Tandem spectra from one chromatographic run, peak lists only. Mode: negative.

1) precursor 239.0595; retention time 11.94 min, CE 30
No.,Mass,I(rel)
1,91.0210,5
2,223.0280,100

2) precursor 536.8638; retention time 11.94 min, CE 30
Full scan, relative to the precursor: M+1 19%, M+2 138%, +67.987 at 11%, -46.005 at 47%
No.,Mass,I(rel)
1,61.7545,7
2,87.7295,7
3,133.0989,6
4,166.7856,7
5,173.4118,7
6,210.4859,100
7,245.9709,7
8,302.5948,23
9,302.6323,6
10,381.4167,7

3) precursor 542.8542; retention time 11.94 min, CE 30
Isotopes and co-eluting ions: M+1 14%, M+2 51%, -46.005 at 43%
No.,Mass,I(rel)
1,52.9258,82
2,52.9275,75
3,137.0563,100
4,145.0000,92
5,159.8863,88
6,223.8173,81
7,266.0516,90
8,344.1058,90
9,427.1075,92

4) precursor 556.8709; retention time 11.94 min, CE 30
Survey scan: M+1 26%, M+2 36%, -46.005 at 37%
No.,Mass,I(rel)
1,62.0947,11
2,65.9821,12
3,93.0168,18
4,155.1035,12
5,210.1756,12
6,210.7681,100
7,210.7809,42
8,223.9847,11
9,352.7446,14
10,530.1537,15

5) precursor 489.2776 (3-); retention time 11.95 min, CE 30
No.,Mass,I(rel)
1,127.6868,5
2,137.7091,6
3,153.2193,5
4,191.2973,5
5,210.7108,6
6,210.7349,5
7,210.7512,19
8,210.7752,5
9,214.5533,15
10,214.5645,11
11,246.5035,5
12,283.1108,100
13,302.6015,12
14,449.2682,6
15,555.0778,6
16,720.3636,7
17,826.6523,6
18,1454.4229,6

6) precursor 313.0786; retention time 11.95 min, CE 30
No.,Mass,I(rel)
1,74.9897,6
2,91.0210,100
3,93.0004,4
4,297.0475,4

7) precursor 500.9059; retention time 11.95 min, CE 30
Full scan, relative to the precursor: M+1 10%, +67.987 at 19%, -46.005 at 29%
No.,Mass,I(rel)
1,70.8789,6
2,139.0459,5
3,210.2099,100
4,283.7834,5
5,311.7645,6
6,342.1224,5
7,368.8590,6
8,419.2979,7
9,432.3336,6

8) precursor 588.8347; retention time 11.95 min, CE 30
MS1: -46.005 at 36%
No.,Mass,I(rel)
1,93.1298,9
2,179.8165,8
3,210.8667,13
4,210.8780,100
5,276.1714,7
6,327.1103,8
7,369.3604,8
8,381.4046,9

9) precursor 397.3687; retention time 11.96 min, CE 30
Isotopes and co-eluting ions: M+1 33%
No.,Mass,I(rel)
1,59.0127,80
2,134.9869,10
3,148.1196,11
4,149.9949,10
5,165.9246,9
6,193.0649,10
7,265.2954,12
8,351.3637,14
9,397.3688,100

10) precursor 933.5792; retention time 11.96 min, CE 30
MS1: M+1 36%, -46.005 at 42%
No.,Mass,I(rel)
1,69.0481,5
2,101.9605,6
3,112.9846,100
4,212.9047,13
5,212.9175,23
6,265.1896,4
7,273.0911,4

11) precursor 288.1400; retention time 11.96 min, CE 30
No.,Mass,I(rel)
1,72.9727,14
2,107.9248,14
3,202.0302,14
4,211.2309,100
5,211.2437,43
6,245.0857,74
7,288.1401,18

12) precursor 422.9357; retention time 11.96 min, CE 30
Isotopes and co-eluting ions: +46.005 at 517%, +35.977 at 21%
No.,Mass,I(rel)
1,74.9083,96
2,95.0405,100
3,123.8465,82
4,135.9746,93
5,221.2089,85
6,315.1071,86
7,351.0341,94
8,404.4448,90

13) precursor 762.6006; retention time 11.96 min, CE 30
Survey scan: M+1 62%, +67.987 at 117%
No.,Mass,I(rel)
1,58.0522,6
2,61.9873,100
3,106.9758,5
4,118.8364,6
5,134.0774,8
6,246.9944,6
7,289.0657,6
8,428.7940,7
9,475.1062,7
10,628.4576,7
11,699.5988,9
12,706.5167,9

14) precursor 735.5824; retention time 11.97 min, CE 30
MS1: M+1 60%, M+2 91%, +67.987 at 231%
No.,Mass,I(rel)
1,82.0563,61
2,103.1372,60
3,104.0484,70
4,109.0076,70
5,136.1509,59
6,151.8743,77
7,154.1819,67
8,158.0498,70
9,165.8157,67
10,203.0529,70
11,211.7951,76
12,372.3218,81
13,464.9326,73
14,502.3929,70
15,613.5987,79
16,699.5565,100
17,725.0032,71

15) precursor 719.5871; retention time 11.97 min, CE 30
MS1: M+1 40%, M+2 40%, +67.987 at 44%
No.,Mass,I(rel)
1,62.9517,69
2,212.1634,68
3,222.7494,72
4,253.2864,71
5,261.7591,81
6,312.3130,79
7,355.0960,90
8,535.0874,79
9,699.4288,100
10,709.1607,77

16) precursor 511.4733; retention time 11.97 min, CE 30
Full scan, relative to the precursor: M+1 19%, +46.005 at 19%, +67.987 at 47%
No.,Mass,I(rel)
1,54.0198,28
2,223.7418,28
3,241.1207,31
4,254.1066,30
5,511.4714,100

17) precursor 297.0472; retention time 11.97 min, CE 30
No.,Mass,I(rel)
1,54.0246,4
2,64.9695,4
3,79.9965,4
4,149.0087,12
5,178.8281,4
6,264.9849,13
7,281.0160,33
8,297.0473,100

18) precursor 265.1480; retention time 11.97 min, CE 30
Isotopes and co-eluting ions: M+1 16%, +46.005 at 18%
No.,Mass,I(rel)
1,53.9706,7
2,58.8899,6
3,96.9591,19
4,144.0394,7
5,174.1710,6
6,175.9676,6
7,201.8975,7
8,216.9805,7
9,230.7976,7
10,265.1480,100

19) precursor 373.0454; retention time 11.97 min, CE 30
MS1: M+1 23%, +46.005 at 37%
No.,Mass,I(rel)
1,203.1512,13
2,211.8697,22
3,211.8821,100
4,225.0074,33
5,357.0134,91

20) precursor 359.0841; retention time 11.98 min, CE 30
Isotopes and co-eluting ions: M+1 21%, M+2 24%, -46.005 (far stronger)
No.,Mass,I(rel)
1,55.9299,10
2,91.0212,71
3,149.0700,13
4,180.1896,14
5,199.8457,14
6,211.2115,100
7,211.2240,29
8,211.2303,20
9,339.3229,13

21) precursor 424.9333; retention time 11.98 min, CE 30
No.,Mass,I(rel)
1,59.0128,100
2,132.1561,11
3,211.1954,34
4,211.2182,21
5,224.0332,10
6,395.3890,37

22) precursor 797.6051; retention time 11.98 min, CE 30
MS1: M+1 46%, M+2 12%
No.,Mass,I(rel)
1,168.0424,3
2,241.2170,38
3,288.2925,100

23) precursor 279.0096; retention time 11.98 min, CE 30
No.,Mass,I(rel)
1,68.0072,7
2,100.8535,6
3,128.0092,100
4,232.9241,11

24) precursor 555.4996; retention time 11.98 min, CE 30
No.,Mass,I(rel)
1,93.0167,46
2,143.9943,22
3,251.2052,24
4,507.2678,23
5,529.9930,21
6,531.4451,22
7,535.4933,24
8,555.4988,100

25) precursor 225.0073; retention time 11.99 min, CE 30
No.,Mass,I(rel)
1,106.0598,5
2,145.9589,3
3,154.1321,3
4,208.9759,19
5,225.0073,100

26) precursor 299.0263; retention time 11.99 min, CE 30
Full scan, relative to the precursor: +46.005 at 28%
No.,Mass,I(rel)
1,98.0679,9
2,111.0650,10
3,168.8896,10
4,282.9951,100
5,283.0111,14
6,299.0266,88

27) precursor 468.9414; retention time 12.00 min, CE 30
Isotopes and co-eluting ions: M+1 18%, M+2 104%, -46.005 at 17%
No.,Mass,I(rel)
1,57.0272,16
2,59.0127,30
3,91.0209,18
4,97.9951,14
5,210.8524,100
6,210.8654,88
7,267.0707,15
8,279.0968,17
9,314.7588,14
10,424.4246,24
11,425.4268,17

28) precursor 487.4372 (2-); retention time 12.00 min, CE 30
No.,Mass,I(rel)
1,75.3783,10
2,92.7237,9
3,99.9565,9
4,107.4113,9
5,109.8999,9
6,112.8645,9
7,127.9464,9
8,191.0105,9
9,210.5049,100
10,210.5181,31
11,211.5348,10
12,253.6140,9
13,302.6000,34
14,313.8257,11
15,332.7441,9
16,384.5625,10
17,566.8105,10
18,661.0490,10

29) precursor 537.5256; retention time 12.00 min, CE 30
No.,Mass,I(rel)
1,58.0334,17
2,59.0127,44
3,61.9872,17
4,213.9572,100
5,261.2173,16
6,262.9536,17
7,288.9157,15
8,486.2120,21
9,537.5246,41

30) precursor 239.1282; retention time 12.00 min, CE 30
No.,Mass,I(rel)
1,91.0210,5
2,223.0280,100

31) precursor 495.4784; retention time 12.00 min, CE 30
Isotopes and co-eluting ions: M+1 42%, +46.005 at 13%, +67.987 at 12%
No.,Mass,I(rel)
1,53.0324,9
2,59.0127,70
3,62.0412,9
4,63.9467,10
5,94.8856,9
6,138.9356,8
7,160.0122,8
8,211.1383,100
9,359.3629,9
10,381.2429,9
11,451.4513,25
12,457.3270,10
13,465.4664,24
14,495.4786,75

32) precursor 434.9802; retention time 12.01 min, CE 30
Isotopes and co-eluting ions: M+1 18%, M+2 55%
No.,Mass,I(rel)
1,61.9801,86
2,63.9444,75
3,64.0147,78
4,66.9009,77
5,68.9880,77
6,144.0197,80
7,256.7523,80
8,293.3667,77
9,339.3979,77
10,340.7783,79
11,398.4892,100

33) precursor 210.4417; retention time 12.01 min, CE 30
No.,Mass,I(rel)
1,53.1124,31
2,57.3429,33
3,58.3647,30
4,64.0908,37
5,64.5818,29
6,112.9844,100
7,114.4369,47
8,126.8008,30
9,159.6714,31
10,161.9907,36
11,163.7318,35

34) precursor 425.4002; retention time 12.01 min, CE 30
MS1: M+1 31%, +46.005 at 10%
No.,Mass,I(rel)
1,59.0127,87
2,163.8739,7
3,197.0669,8
4,210.8546,98
5,210.8669,17
6,218.8159,8
7,276.2831,11
8,334.2482,9
9,395.3892,45
10,425.4005,100

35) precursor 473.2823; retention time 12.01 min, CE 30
No.,Mass,I(rel)
1,65.0590,4
2,83.9560,4
3,110.8523,4
4,116.0595,5
5,186.8519,5
6,275.8759,5
7,279.3279,4
8,296.0426,5
9,427.5056,5
10,466.6965,5
11,473.2826,100

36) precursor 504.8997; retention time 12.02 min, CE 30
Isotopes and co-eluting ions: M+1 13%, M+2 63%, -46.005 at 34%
No.,Mass,I(rel)
1,54.0076,100
2,65.9509,78
3,97.1217,90
4,101.1100,83
5,115.9525,75
6,115.9812,77
7,119.9295,80
8,139.0682,81
9,258.2107,84
10,323.3051,84
11,425.4171,77
12,434.4523,83

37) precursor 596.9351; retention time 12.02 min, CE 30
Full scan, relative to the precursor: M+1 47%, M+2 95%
No.,Mass,I(rel)
1,92.9276,64
2,210.2626,100
3,255.1770,69
4,344.0874,61
5,356.2036,82
6,381.2567,68
7,503.3900,70
8,548.6211,71

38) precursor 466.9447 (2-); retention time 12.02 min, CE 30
No.,Mass,I(rel)
1,87.0441,19
2,91.5363,12
3,115.4323,12
4,147.8646,13
5,162.1704,15
6,193.9749,12
7,210.4238,14
8,210.4553,100
9,210.4681,52
10,257.9666,13
11,283.2856,13
12,302.5920,38
13,412.5686,12
14,423.4204,100
15,437.4371,40
16,494.5262,12
17,567.2126,12
18,835.8358,14

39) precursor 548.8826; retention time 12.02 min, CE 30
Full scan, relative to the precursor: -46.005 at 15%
No.,Mass,I(rel)
1,60.6093,8
2,101.2337,8
3,123.4218,9
4,129.7027,9
5,164.7333,7
6,170.5377,9
7,185.1950,9
8,210.6392,14
9,210.6515,100
10,210.7126,9
11,296.4571,8
12,302.6046,33
13,469.8813,9

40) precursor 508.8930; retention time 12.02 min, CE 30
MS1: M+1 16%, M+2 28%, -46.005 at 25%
No.,Mass,I(rel)
1,59.0128,100
2,69.9905,33
3,161.0059,39
4,213.9014,40
5,259.1209,36
6,279.7440,34

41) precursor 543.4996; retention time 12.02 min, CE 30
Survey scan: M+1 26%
No.,Mass,I(rel)
1,145.0876,23
2,214.2234,100
3,305.6765,26
4,324.6606,24
5,328.2008,28

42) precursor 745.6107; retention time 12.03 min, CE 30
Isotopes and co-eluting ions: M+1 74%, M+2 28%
No.,Mass,I(rel)
1,76.9119,91
2,116.9460,100
3,219.9566,75
4,223.1140,83
5,258.9054,88
6,326.2777,89
7,333.0140,92
8,374.0287,100

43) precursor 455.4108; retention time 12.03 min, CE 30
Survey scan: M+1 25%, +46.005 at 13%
No.,Mass,I(rel)
1,59.0127,9
2,64.0024,10
3,89.0969,8
4,141.1086,8
5,276.7498,10
6,277.2383,9
7,280.9191,8
8,451.7938,9
9,455.4113,100

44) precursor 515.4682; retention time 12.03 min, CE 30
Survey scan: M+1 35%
No.,Mass,I(rel)
1,65.0130,77
2,67.0501,79
3,67.0793,74
4,72.9221,76
5,106.9335,100
6,193.1798,81
7,249.8081,87
8,409.6972,84
9,503.9440,87

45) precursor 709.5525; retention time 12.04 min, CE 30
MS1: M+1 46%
No.,Mass,I(rel)
1,140.0113,4
2,210.8083,14
3,241.2170,28
4,288.2926,100

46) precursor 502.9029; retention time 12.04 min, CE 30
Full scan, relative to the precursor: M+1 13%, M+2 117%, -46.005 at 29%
No.,Mass,I(rel)
1,58.0600,76
2,62.9287,97
3,93.9454,85
4,120.0868,95
5,147.1648,93
6,162.1605,89
7,164.0160,94
8,188.8214,82
9,256.8229,84
10,270.8358,98
11,311.9024,100
12,325.1342,92
13,345.9432,98
14,410.2704,92
15,430.8612,94

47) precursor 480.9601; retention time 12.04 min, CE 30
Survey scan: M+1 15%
No.,Mass,I(rel)
1,59.0127,100
2,103.1221,8
3,123.0834,9
4,127.9271,10
5,137.9147,10
6,210.7809,10
7,210.8000,22
8,210.8512,10
9,212.8370,9
10,220.7504,9
11,361.1313,11
12,422.3430,10
13,451.4517,42
14,476.1896,9

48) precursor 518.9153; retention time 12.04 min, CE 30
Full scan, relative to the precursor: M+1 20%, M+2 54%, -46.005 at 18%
No.,Mass,I(rel)
1,163.9232,87
2,225.1461,79
3,280.1233,95
4,316.8039,90
5,319.1081,93
6,335.1061,100
7,355.3263,82

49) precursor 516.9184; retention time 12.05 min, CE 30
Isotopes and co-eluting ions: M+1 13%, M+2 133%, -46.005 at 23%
No.,Mass,I(rel)
1,80.8865,88
2,105.8754,79
3,119.9366,98
4,128.1075,90
5,189.1048,84
6,232.0228,92
7,281.8835,93
8,405.1979,98
9,467.3930,100

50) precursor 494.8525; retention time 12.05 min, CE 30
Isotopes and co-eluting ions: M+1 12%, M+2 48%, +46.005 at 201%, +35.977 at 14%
No.,Mass,I(rel)
1,59.0127,23
2,105.0655,9
3,138.1123,9
4,138.9590,11
5,210.7552,100
6,228.1623,12
7,314.7763,13
8,451.4536,19

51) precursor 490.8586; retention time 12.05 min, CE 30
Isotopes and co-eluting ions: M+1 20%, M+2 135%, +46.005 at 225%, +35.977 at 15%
No.,Mass,I(rel)
1,51.9082,73
2,55.9894,78
3,59.0125,74
4,434.2653,84
5,435.7921,99
6,436.0401,82
7,450.9676,100
8,452.8814,83

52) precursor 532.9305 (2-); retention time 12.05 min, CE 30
No.,Mass,I(rel)
1,84.2552,31
2,89.9139,28
3,106.0446,32
4,133.9971,25
5,166.7792,26
6,183.7222,26
7,202.8707,32
8,210.5103,58
9,210.5197,31
10,210.5348,23
11,214.5629,100
12,262.7108,30
13,302.6063,34
14,327.4263,32
15,402.2523,27
16,512.9032,32
17,725.3309,32
18,782.6262,35

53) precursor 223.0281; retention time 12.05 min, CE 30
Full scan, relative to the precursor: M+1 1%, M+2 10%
No.,Mass,I(rel)
1,212.8223,1
2,223.0280,100

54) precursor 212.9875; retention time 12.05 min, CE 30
No.,Mass,I(rel)
1,66.0832,6
2,79.8768,6
3,112.9846,18
4,118.9231,26
5,128.0092,100
6,168.9886,74
7,169.1227,9
8,209.9917,6

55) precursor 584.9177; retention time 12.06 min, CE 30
No.,Mass,I(rel)
1,100.9329,100
2,115.9198,95
3,148.0658,86
4,170.8145,85
5,250.1205,83
6,368.1548,89
7,501.9276,82

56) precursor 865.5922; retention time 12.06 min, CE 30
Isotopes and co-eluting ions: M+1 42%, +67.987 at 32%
No.,Mass,I(rel)
1,61.9196,3
2,112.9846,100
3,206.8446,3
4,210.9702,37
5,429.7220,3
6,779.3554,3
7,807.2065,4

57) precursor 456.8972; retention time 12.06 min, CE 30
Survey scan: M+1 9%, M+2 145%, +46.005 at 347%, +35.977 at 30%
No.,Mass,I(rel)
1,53.9887,69
2,58.9311,68
3,93.0167,100
4,97.9540,55
5,99.0746,52
6,106.9729,59
7,154.8988,60
8,281.0753,61
9,359.6999,59
10,365.2820,60
11,370.0853,66
12,415.2170,69
13,441.9557,56

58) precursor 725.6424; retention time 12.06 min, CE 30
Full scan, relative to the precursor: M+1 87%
No.,Mass,I(rel)
1,62.0344,78
2,83.9771,67
3,111.9020,77
4,196.1061,93
5,340.3487,93
6,592.3907,79
7,656.1753,100

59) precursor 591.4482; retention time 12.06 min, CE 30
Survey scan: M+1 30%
No.,Mass,I(rel)
1,72.9322,88
2,236.2125,81
3,254.7737,79
4,260.9345,85
5,275.2716,95
6,279.1394,80
7,367.9237,88
8,424.7243,89
9,462.4292,100
10,552.8179,86

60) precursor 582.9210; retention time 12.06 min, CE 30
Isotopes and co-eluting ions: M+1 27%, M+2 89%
No.,Mass,I(rel)
1,81.0645,41
2,100.9765,41
3,115.9198,100
4,136.0831,45
5,143.9809,39
6,162.1919,45
7,183.8586,41
8,260.2982,52
9,338.2195,45
10,387.9401,45
11,388.1161,47

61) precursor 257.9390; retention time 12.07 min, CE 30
No.,Mass,I(rel)
1,96.8786,2
2,106.0817,2
3,128.0091,7
4,130.9269,2
5,257.9390,100

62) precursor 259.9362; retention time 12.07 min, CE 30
No.,Mass,I(rel)
1,55.0335,5
2,57.0669,7
3,90.9019,6
4,126.9042,7
5,228.0631,6
6,259.9361,100

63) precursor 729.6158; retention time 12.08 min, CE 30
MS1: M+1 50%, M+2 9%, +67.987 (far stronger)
No.,Mass,I(rel)
1,51.0361,18
2,79.9413,17
3,212.9569,37
4,212.9692,100
5,408.7280,21
6,414.0793,20
7,442.8698,21

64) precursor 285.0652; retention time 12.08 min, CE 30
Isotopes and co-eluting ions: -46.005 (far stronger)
No.,Mass,I(rel)
1,51.9690,9
2,131.8965,7
3,137.1485,7
4,187.8046,7
5,193.0918,8
6,210.2290,94
7,210.2417,36
8,223.0278,100
9,241.0746,8

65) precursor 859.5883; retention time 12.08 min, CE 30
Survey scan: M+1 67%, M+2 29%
No.,Mass,I(rel)
1,67.0298,11
2,70.0770,11
3,100.9326,77
4,105.0776,11
5,115.9197,100
6,125.9208,12
7,158.9746,60
8,194.1405,16
9,465.7741,17
10,586.5389,16
11,588.7349,15
12,687.3245,12
13,701.2127,27
14,757.4753,14

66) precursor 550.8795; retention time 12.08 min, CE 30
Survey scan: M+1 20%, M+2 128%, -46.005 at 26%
No.,Mass,I(rel)
1,105.0964,91
2,139.9098,92
3,188.8339,81
4,195.8406,78
5,237.2089,95
6,324.3352,100
7,511.3854,84

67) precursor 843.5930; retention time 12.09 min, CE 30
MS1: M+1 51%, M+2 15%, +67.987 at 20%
No.,Mass,I(rel)
1,100.9325,59
2,115.9197,100
3,158.9746,76
4,241.9053,16
5,277.7129,16
6,334.3661,15
7,348.9668,20
8,385.2049,18
9,385.9777,16
10,404.3100,15
11,615.0637,18
12,755.0699,17

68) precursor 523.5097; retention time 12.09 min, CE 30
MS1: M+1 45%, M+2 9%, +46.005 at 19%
No.,Mass,I(rel)
1,56.0847,20
2,59.0128,61
3,61.9873,21
4,66.0683,22
5,203.0500,21
6,214.8282,100
7,380.1035,22
8,385.2259,22
9,411.7277,24
10,450.1106,24
11,523.5097,97

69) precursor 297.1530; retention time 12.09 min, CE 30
No.,Mass,I(rel)
1,66.0489,2
2,75.0257,2
3,147.9988,2
4,149.0087,7
5,163.0973,2
6,201.2373,2
7,232.9250,3
8,264.9850,6
9,281.0157,16
10,292.3545,2
11,297.1530,100

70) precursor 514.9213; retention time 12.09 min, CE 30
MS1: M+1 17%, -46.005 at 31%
No.,Mass,I(rel)
1,176.9591,19
2,212.1191,54
3,212.1321,100
4,372.3358,19
5,434.3442,19

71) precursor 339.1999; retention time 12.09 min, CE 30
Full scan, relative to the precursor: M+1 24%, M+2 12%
No.,Mass,I(rel)
1,162.1612,4
2,173.2234,5
3,221.9911,4
4,299.2667,4
5,339.1998,100

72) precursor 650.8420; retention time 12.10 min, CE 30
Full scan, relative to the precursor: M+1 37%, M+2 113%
No.,Mass,I(rel)
1,68.0265,50
2,69.0185,44
3,80.9883,52
4,92.9990,54
5,111.0957,49
6,115.8401,57
7,115.9197,84
8,158.9752,100
9,281.8797,62
10,311.9507,58
11,354.3118,62
12,503.1919,52

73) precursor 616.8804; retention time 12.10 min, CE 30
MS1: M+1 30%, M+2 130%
No.,Mass,I(rel)
1,54.9238,63
2,61.9960,67
3,158.9745,100
4,179.8660,70
5,237.1509,60
6,270.0449,69

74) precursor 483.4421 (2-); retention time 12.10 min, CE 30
No.,Mass,I(rel)
1,68.7800,6
2,74.5883,6
3,86.0554,6
4,210.3630,41
5,210.3758,46
6,210.3841,9
7,228.8297,8
8,254.4030,6
9,302.5878,13
10,302.6085,16
11,304.9071,6
12,419.7598,6
13,467.3924,9
14,483.4417,100
15,536.4951,7
16,777.5706,6
17,841.0370,7
18,852.0770,7

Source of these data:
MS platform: Thermo Q Exactive HF-X Orbitrap
Run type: pooled QC
Method: reversed phase C30, polarity switching
This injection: material: Blood (plasma); chromatography: Reversed phase; Thermo Accucore C30 (150 x 2.1 mm, 2.6 µm); sec fraction: QC Pool; sample source: Plasma VLDL Fraction
Data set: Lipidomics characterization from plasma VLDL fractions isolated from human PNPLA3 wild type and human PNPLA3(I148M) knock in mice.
